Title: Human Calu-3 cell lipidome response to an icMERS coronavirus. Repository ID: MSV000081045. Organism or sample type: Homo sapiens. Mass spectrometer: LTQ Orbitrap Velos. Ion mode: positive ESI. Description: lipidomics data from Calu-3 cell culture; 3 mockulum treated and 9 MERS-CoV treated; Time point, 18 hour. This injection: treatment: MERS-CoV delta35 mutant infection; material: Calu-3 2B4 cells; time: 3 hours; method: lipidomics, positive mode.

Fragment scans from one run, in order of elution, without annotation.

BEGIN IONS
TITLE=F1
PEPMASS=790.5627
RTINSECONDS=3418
184.0733 100
649.5166 100
164.0082 36
747.4931 33
185.0768 29
186.0776 23
627.5342 19
605.5502 13
120.9660 12
731.4980 6
341.3049 5
463.2223 4
667.5276 3
187.0814 3
END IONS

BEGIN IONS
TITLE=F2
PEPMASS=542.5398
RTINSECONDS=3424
524.5306 100
285.2981 31
267.2873 21
284.2946 18
286.3013 17
257.2668 13
266.2838 11
268.2911 9
506.5183 8
256.2635 7
303.3087 4
95.0852 4
258.2703 3
END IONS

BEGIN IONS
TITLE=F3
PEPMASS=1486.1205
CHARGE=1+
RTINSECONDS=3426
719.6531 100
769.7111 99
768.6478 82
718.7300 74
767.9791 19
783.7462 16
1428.4647 15
782.7346 14
733.8003 13
732.6366 11
902.6378 10
743.8357 9
892.5350 7
951.7578 7
END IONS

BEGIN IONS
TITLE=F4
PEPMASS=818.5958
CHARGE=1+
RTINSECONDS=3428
183.9946 100
759.6222 73
633.6663 51
550.4026 16
758.6376 14
677.6168 10
774.5876 9
775.5860 9
676.6295 9
635.6273 4
508.4446 3
END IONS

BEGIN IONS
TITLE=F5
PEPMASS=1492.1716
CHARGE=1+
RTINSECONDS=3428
774.7242 100
718.6639 83
788.7517 13
732.8262 11
957.7858 9
1433.1801 6
744.6987 5
901.8960 5
748.7001 5
746.7761 3
END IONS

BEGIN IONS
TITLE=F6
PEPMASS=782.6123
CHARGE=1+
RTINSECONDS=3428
184.0732 100
146.9817 18
599.5006 11
577.5187 9
341.3049 7
627.5341 6
124.9997 3
END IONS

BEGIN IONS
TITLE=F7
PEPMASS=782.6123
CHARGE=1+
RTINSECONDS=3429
627.6518 100
723.6215 64
184.0772 20
599.6404 13
641.6713 6
722.8408 6
628.2902 3
END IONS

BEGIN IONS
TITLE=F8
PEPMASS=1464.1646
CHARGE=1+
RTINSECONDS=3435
720.6262 100
744.6172 79
745.6033 22
719.6697 21
718.6742 17
758.6407 15
734.6578 11
746.6315 10
927.6624 9
1405.1449 6
903.6910 5
759.6479 3
733.6774 3
END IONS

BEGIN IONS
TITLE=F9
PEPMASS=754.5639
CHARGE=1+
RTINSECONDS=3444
365.2629 100
364.2460 85
390.3106 54
736.6377 47
366.2632 46
391.3290 39
711.5208 36
613.5948 31
389.3176 27
695.5403 23
735.6827 14
267.2131 4
266.3107 3
END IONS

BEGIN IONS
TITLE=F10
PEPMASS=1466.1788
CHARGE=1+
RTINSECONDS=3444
720.7082 100
721.6998 84
746.7034 65
745.7164 54
744.7291 41
722.7035 26
734.7639 13
759.7430 10
735.7250 10
760.7333 9
928.7506 9
758.6959 7
747.7632 7
1407.2495 7
END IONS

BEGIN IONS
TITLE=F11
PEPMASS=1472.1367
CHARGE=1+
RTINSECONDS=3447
750.7158 100
723.8729 73
721.5612 64
746.6649 41
748.6675 40
796.6249 39
728.7281 32
751.9798 26
1289.0664 25
1201.6201 21
756.4638 20
749.6168 17
739.8407 17
725.8865 16
END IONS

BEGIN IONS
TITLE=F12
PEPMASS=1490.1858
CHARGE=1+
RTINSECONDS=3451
746.6850 100
744.6693 80
745.6865 31
758.6843 13
760.6945 10
927.7693 9
720.6810 7
770.7088 6
929.7450 5
1431.2745 5
759.7180 4
END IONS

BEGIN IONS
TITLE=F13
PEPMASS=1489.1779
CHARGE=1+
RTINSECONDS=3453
744.6934 100
745.7040 53
758.7341 12
759.7292 8
927.7664 5
1430.2511 4
928.7944 3
770.7156 3
END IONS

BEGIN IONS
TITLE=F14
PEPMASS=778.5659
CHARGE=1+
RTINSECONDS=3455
393.3442 100
390.3378 82
392.3622 77
394.3461 48
760.6863 43
386.3279 38
389.3643 34
387.3322 24
385.3347 22
759.7564 16
184.0189 6
637.6334 5
END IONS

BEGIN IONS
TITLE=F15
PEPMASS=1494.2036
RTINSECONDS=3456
747.6936 100
746.7151 82
748.6764 36
761.7173 16
760.7263 10
930.7671 8
929.7440 6
1434.2310 5
762.6897 5
720.7020 4
774.6621 4
931.7523 4
745.8593 4
1435.2665 3
END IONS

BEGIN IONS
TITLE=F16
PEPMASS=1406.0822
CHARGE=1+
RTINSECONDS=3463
703.7168 100
364.3578 83
702.6926 78
704.7559 73
365.4106 51
340.3305 49
926.9082 47
562.7041 44
925.9265 35
561.6826 32
924.8452 16
685.7081 14
366.3955 11
339.2882 10
END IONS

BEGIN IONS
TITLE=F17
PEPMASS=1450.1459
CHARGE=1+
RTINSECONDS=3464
747.7128 100
746.6871 74
748.7197 55
970.9468 5
930.0752 5
604.6182 5
702.7203 4
704.7573 4
703.7260 4
484.5081 4
718.7080 4
1407.1951 4
1432.2971 3
END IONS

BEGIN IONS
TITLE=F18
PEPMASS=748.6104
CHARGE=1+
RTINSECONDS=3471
184.0415 100
185.0485 27
186.0334 10
END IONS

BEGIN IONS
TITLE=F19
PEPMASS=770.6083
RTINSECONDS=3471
629.5733 100
183.9844 50
710.5681 32
711.5465 10
504.3993 4
709.6415 4
END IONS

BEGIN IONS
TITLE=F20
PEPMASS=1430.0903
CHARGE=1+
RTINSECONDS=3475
728.6167 100
702.5641 69
729.6741 68
390.2794 50
703.6849 45
951.8811 43
364.2863 30
339.3303 30
950.8517 25
587.6323 18
561.5619 13
365.2430 12
588.6468 10
340.2740 9
END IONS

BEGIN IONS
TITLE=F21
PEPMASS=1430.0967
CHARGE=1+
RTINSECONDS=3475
728.5901 100
702.5779 58
390.2877 38
950.8007 37
364.2592 21
339.3123 20
587.6169 14
561.5941 10
710.7098 5
462.3857 3
684.6281 3
END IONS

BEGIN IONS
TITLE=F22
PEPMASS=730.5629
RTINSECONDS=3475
340.2923 100
184.0729 74
341.2951 64
339.2887 61
391.2798 15
392.2813 11
390.2760 10
293.3014 5
292.3000 3
712.5557 3
END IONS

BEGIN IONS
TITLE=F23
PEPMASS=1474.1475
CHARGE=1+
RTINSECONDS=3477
772.6230 100
563.6366 48
746.4434 34
718.8002 20
747.2643 18
1152.3182 13
994.9581 12
629.7041 12
1350.8715 10
770.7458 9
956.7577 9
432.4019 9
584.3490 6
728.7982 5
END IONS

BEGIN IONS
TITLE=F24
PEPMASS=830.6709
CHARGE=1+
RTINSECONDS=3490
631.6097 100
645.6260 83
771.6646 82
183.9899 54
787.6484 38
689.7072 38
812.8708 23
772.7130 13
605.6179 11
647.6094 6
392.4850 5
397.2155 5
184.7810 4
769.6964 4
END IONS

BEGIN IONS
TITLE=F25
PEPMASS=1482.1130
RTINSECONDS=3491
720.5848 100
762.6572 67
747.6833 38
735.7028 26
746.7728 22
734.7828 21
776.7531 20
748.7621 17
736.7073 15
761.8979 13
721.7815 12
760.6068 10
763.7588 10
749.6443 8
END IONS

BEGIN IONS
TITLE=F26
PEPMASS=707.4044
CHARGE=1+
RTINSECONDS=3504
351.3032 100
690.3325 51
321.9627 37
333.3123 34
183.9661 22
609.6085 8
566.6068 5
689.2258 4
587.5169 4
565.5865 4
END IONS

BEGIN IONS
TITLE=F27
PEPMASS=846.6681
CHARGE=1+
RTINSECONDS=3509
788.6936 100
787.6459 43
661.7575 24
183.9901 12
786.6777 8
705.7028 5
660.9365 3
END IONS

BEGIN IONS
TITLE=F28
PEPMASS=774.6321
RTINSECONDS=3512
183.9893 100
731.5699 54
185.0176 16
633.5784 8
651.5917 4
414.3152 4
185.9925 3
END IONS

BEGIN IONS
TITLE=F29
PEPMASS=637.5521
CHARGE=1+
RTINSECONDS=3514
307.2819 100
619.6116 24
581.3179 10
311.2962 5
289.3312 4
305.2973 4
213.1649 4
313.2979 3
END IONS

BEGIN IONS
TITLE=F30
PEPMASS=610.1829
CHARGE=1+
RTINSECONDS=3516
355.0699 100
221.0843 31
285.0096 20
281.0511 20
400.9844 16
149.0448 14
299.0617 13
266.9989 13
415.0367 10
239.0950 9
147.0656 5
418.9950 4
344.9765 3
END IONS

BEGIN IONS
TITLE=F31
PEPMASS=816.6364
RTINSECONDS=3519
184.0086 100
185.0098 24
757.6530 15
186.0093 7
773.6181 4
END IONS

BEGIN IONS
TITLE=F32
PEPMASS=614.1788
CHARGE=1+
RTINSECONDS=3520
357.0672 100
359.0652 54
358.0675 45
356.0703 28
223.0808 26
221.0841 22
355.0699 22
149.0449 19
287.0066 18
283.0484 18
301.0588 13
404.9803 13
402.9828 12
222.0847 11
END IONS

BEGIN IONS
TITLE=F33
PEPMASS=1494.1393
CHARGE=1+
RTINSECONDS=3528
606.7246 100
747.7974 87
746.6365 70
605.6885 46
1494.1455 45
748.7106 39
607.7638 28
706.9106 12
788.8049 11
732.9645 10
760.8347 8
762.7198 7
988.9432 5
761.8641 5
END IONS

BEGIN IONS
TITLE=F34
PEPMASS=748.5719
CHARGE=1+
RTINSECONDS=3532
607.6522 100
184.0215 17
606.7261 15
605.6581 9
185.0230 4
END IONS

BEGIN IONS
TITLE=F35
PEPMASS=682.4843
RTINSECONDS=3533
664.8774 100
665.6970 25
646.6519 18
537.5894 18
626.5854 18
297.2975 16
563.6851 11
173.1651 10
262.1414 9
280.3250 8
551.7059 7
376.3865 7
399.2012 7
573.6194 7
END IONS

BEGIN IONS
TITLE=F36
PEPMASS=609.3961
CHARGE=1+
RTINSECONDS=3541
553.3895 100
355.0801 89
552.3422 25
497.3052 10
281.0489 5
221.0441 5
496.4673 4
371.1269 4
577.2261 4
END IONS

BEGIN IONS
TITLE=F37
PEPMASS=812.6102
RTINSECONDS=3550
752.6620 100
753.5409 26
628.6169 18
751.9233 15
183.9931 6
629.6063 5
627.6450 4
END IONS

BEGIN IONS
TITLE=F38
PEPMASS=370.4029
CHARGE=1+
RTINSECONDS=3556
353.4374 100
329.1306 15
310.3029 6
362.2541 6
195.0812 6
311.1187 4
294.3227 4
313.3006 3
END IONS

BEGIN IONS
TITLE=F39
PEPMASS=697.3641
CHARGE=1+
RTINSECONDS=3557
323.3264 100
680.3527 54
340.0341 27
305.3291 20
679.2772 8
END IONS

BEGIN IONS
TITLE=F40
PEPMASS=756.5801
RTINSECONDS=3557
364.2924 100
365.2954 64
363.2895 57
697.5159 19
393.2958 17
392.2941 11
184.0733 11
146.9817 11
394.2987 9
551.5472 6
615.5703 5
95.0853 5
295.3185 5
756.5904 4
END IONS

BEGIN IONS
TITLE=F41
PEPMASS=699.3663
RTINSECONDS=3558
280.2994 100
294.3155 32
281.3025 23
266.2835 13
295.3150 8
95.0847 8
236.7798 7
340.8600 7
499.0636 7
225.0349 6
174.9850 6
600.7562 6
329.0890 6
625.3271 6
END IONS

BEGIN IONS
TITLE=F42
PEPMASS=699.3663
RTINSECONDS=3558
323.3014 100
682.3342 92
324.3098 48
325.3066 44
681.4557 39
342.0170 21
280.3448 17
305.3263 17
340.0412 16
341.0325 13
306.3391 13
307.3225 12
281.3341 4
END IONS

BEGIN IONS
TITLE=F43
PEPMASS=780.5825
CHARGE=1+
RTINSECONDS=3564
639.6056 100
393.3041 76
392.3213 67
721.5749 35
388.2929 28
394.3081 25
762.6306 22
418.3320 21
387.3151 17
761.6474 16
390.2964 15
421.3599 14
389.3051 13
420.3571 10
END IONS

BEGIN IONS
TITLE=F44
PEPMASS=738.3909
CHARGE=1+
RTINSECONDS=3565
695.5612 100
294.2829 13
295.3057 13
378.2938 9
400.3125 5
597.6567 5
296.2822 3
414.3673 3
575.6572 3
END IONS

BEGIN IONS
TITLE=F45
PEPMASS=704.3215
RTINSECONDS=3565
704.3221 100
184.0733 32
475.2034 5
298.2908 4
347.1901 4
300.1538 4
411.6993 4
339.2901 4
347.2834 4
503.4060 4
174.8143 4
466.9661 4
END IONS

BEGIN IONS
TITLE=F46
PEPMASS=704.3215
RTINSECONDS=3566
184.0112 100
563.6516 94
365.3306 82
364.3521 77
366.3040 46
686.6850 45
340.2933 25
685.6685 25
339.2694 15
185.0355 13
378.2661 9
266.3155 6
646.7261 6
393.4641 4
END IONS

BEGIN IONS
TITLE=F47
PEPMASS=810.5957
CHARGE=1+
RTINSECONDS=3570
146.9818 100
627.5319 75
605.5507 53
184.0733 44
751.5242 19
810.5991 7
467.2535 6
END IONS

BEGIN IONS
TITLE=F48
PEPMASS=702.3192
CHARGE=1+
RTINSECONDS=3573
339.2892 100
702.3208 27
364.2599 13
266.2835 7
313.2739 4
311.2604 4
121.1013 3
END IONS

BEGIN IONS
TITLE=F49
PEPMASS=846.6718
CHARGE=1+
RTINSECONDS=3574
661.7363 100
705.7030 29
787.7280 19
803.6852 13
788.7427 12
184.0318 6
787.0180 5
660.7908 4
END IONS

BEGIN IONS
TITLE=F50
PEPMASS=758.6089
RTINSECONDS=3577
183.9936 100
617.6613 14
698.6466 11
699.6384 6
504.4066 5
660.6597 5
394.3474 5
659.6453 4
740.7399 4
393.3451 3
395.3315 3
END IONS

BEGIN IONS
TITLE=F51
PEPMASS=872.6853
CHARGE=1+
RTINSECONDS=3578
687.6729 100
814.8100 16
813.6605 13
731.7671 11
812.7164 7
854.8160 6
790.6399 5
673.7702 5
771.6886 3
END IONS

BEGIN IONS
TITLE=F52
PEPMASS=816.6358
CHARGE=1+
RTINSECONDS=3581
184.0160 100
185.0119 24
757.6049 10
185.9934 8
631.7980 3
773.6973 3
END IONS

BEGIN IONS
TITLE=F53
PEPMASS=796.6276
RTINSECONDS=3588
655.6519 100
183.9901 28
736.6320 13
737.6824 8
END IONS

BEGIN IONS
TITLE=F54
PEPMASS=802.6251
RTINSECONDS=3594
759.5974 100
183.9798 72
661.6853 17
640.6727 14
758.6286 13
603.5986 12
679.6341 8
184.9698 4
414.2778 3
617.6902 3
END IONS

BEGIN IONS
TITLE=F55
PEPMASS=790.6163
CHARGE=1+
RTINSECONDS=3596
184.0730 100
185.0765 23
186.0774 18
668.5944 9
146.9816 8
733.5125 6
END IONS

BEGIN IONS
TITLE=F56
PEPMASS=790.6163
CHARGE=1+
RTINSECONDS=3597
406.3865 100
432.3915 44
387.3411 43
607.6926 29
774.7083 19
184.0238 19
651.6690 13
733.6549 11
361.3392 8
606.7101 7
185.0391 6
668.7101 4
186.0208 4
605.6996 4
END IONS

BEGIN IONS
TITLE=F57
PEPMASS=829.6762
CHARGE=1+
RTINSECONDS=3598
183.9828 100
811.7938 31
786.6820 16
667.7729 14
630.6746 10
770.6533 6
644.7717 5
769.7191 3
END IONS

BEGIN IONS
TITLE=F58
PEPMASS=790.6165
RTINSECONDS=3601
184.0439 100
605.6608 95
185.0351 19
186.0242 4
END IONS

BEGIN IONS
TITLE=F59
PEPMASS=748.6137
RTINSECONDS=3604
184.0143 100
607.6187 57
184.9745 20
364.2758 14
185.9614 8
748.6157 7
606.6586 7
385.2814 7
605.6357 5
730.6851 4
END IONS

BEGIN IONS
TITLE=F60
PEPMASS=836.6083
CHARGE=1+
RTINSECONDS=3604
653.5444 100
146.9816 94
184.0731 93
631.5645 51
777.5326 24
652.5969 5
207.9980 4
END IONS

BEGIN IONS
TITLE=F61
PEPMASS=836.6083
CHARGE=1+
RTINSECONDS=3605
777.6705 100
653.6755 22
777.0287 10
651.6533 10
END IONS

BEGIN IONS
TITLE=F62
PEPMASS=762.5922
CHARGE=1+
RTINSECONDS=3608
184.0293 100
185.0121 13
294.3418 11
621.7022 7
577.6141 4
637.7551 4
638.6856 3
663.6538 3
END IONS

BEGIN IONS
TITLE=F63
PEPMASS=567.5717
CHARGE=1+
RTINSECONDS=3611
310.3186 100
282.2922 86
281.3534 64
309.3811 64
328.3549 30
311.2880 27
548.6156 26
300.3264 25
283.2550 24
327.3850 22
299.3351 20
549.6072 7
329.3422 4
END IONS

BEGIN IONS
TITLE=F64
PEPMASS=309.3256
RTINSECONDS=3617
309.3263 100
309.2688 1
309.2534 1
END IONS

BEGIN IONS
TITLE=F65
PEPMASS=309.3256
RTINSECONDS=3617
291.3307 100
111.0673 27
265.2756 16
248.1142 16
233.2475 16
98.0098 16
250.1836 12
251.1902 12
249.0891 10
155.0998 10
151.0172 10
257.1957 10
231.2722 9
293.2738 9
END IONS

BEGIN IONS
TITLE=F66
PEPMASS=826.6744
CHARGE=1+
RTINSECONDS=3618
184.0731 100
185.0768 11
222.0137 8
186.0774 4
605.5502 4
783.5235 3
685.5532 3
124.9995 3
END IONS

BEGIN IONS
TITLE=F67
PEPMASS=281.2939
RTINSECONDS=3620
265.2631 100
263.3021 44
264.2770 41
246.2893 9
239.1204 9
191.2152 8
151.1970 7
203.1559 5
240.1646 5
97.0392 4
179.2275 4
181.2354 4
95.0786 3
END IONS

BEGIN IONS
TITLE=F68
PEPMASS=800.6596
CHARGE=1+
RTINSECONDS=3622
184.0398 100
782.7245 17
184.9906 17
659.7108 15
757.6879 6
620.6400 4
740.6655 4
END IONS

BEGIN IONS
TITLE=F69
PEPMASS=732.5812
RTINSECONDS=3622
184.0732 100
368.3239 79
369.3264 56
367.3206 41
340.2924 36
339.2892 20
341.2953 20
365.2642 13
364.2608 9
366.2667 7
393.2957 6
392.2918 4
394.2979 3
END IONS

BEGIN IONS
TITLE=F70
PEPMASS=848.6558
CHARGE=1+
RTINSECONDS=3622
848.6580 100
184.0733 19
124.9999 1
END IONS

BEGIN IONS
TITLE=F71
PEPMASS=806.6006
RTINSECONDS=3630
184.0731 100
389.3042 12
185.0768 12
386.2766 9
186.0775 8
762.5439 7
385.2726 6
387.2794 5
END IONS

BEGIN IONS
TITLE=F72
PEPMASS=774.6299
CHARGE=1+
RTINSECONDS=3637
184.0090 100
774.6400 25
184.9636 18
505.3848 5
504.3974 3
731.6404 3
185.9344 3
END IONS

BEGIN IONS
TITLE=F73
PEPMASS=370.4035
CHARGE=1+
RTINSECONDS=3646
352.4237 100
353.3938 27
329.1179 4
END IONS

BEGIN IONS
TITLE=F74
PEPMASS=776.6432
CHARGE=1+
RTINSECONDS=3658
184.0198 100
652.6646 30
184.9395 19
185.9425 4
END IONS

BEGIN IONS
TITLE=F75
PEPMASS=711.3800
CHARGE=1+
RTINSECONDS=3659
565.6660 100
587.6575 48
337.3651 41
591.6978 17
694.4471 15
340.1249 11
319.3675 9
693.7499 8
612.6472 8
613.6388 8
590.6787 8
564.8372 7
586.6271 5
END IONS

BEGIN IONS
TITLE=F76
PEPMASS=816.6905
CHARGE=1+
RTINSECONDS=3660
184.0731 100
185.0766 28
186.0774 18
124.9996 4
END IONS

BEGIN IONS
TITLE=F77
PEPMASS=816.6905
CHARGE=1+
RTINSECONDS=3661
183.9918 100
185.0082 34
798.7890 29
185.9989 22
757.6467 8
773.6318 7
631.7435 5
END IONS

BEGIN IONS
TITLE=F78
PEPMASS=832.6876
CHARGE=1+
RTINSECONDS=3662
184.0730 100
185.0765 8
124.9997 7
146.9814 3
END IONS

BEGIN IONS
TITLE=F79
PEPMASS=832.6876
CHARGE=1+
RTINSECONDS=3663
691.7162 100
773.7526 19
647.7938 16
633.6484 16
446.4410 15
183.9946 13
814.6309 12
418.3804 10
447.4699 9
789.7111 8
444.4946 5
448.4470 5
387.4217 5
415.4196 4
END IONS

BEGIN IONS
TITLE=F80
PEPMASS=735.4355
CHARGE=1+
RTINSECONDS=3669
379.4023 100
184.0117 50
361.4195 35
718.3937 34
593.6583 30
321.9911 25
611.7012 17
594.6655 17
589.6955 10
637.6836 7
592.6937 7
591.6637 4
716.9564 4
615.7044 3
END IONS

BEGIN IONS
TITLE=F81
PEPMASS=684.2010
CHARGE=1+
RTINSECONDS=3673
341.0173 100
359.0282 64
355.0697 64
221.0841 43
429.0879 36
149.0447 25
225.0427 25
281.0509 17
285.0094 15
400.9843 15
239.0947 12
299.0614 12
147.0655 10
207.0321 9
END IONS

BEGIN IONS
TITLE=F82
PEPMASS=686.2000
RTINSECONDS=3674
343.0152 100
431.0867 96
357.0673 89
341.0175 86
355.0698 83
361.0258 70
221.0842 69
359.0281 60
342.0182 53
429.0882 47
430.0893 41
356.0701 40
149.0448 37
360.0288 34
END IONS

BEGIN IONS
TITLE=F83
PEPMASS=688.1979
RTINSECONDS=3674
343.0153 100
357.0675 85
431.0867 70
361.0257 68
433.0851 57
344.0156 44
432.0868 41
221.0843 41
359.0612 39
345.0127 38
223.0806 37
358.0682 36
342.0179 35
356.0705 35
END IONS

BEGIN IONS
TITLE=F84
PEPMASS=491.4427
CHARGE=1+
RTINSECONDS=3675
491.4372 100
95.0851 14
109.1014 12
402.9872 10
97.1015 8
297.0092 6
123.1176 6
199.1845 6
139.9255 6
269.9838 6
103.8788 6
95.1211 6
446.1790 6
349.3892 6
END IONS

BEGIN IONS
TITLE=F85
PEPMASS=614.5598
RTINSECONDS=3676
614.5587 100
264.2690 26
357.0705 12
359.0674 8
579.5259 8
250.2531 8
265.2695 6
358.0656 6
220.2695 5
103.0489 5
428.1680 5
138.9924 4
176.1319 4
229.2381 4
END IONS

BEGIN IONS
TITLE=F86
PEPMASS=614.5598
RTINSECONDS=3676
579.6171 100
597.6531 86
314.3012 47
340.3119 36
315.3144 29
341.3205 29
313.3103 26
339.3070 19
596.7549 13
578.8470 5
END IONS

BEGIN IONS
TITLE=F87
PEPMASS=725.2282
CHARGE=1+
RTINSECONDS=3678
364.3180 100
666.6576 40
365.3282 35
681.6741 35
600.6201 32
361.3373 31
706.6827 22
707.6649 21
682.7129 19
362.4206 16
601.6854 14
627.6813 12
667.5567 5
578.7303 5
END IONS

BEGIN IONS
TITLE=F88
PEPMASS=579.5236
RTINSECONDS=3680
265.2621 100
266.2638 95
239.2243 54
240.2118 40
313.3106 29
314.3145 26
322.3263 24
248.2675 24
247.2598 24
309.3762 21
295.3190 21
504.5994 18
321.3535 18
135.0289 13
END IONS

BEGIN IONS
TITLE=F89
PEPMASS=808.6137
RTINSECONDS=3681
184.0730 100
262.2526 36
625.5138 32
146.9816 28
749.5295 20
388.2924 19
387.2886 14
628.6008 11
603.5243 10
389.2948 8
264.2678 7
250.2522 6
362.2742 4
361.2737 4
END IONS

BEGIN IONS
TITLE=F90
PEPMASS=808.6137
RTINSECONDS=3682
421.4070 100
420.3998 81
447.4314 47
667.7345 46
422.3956 39
388.3667 38
628.7084 31
446.4256 30
749.6554 27
790.7131 25
387.3707 23
448.4131 21
789.7177 19
389.3514 16
END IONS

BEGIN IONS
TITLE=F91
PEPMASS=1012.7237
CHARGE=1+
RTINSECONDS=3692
1012.7272 100
850.6737 78
851.6772 26
END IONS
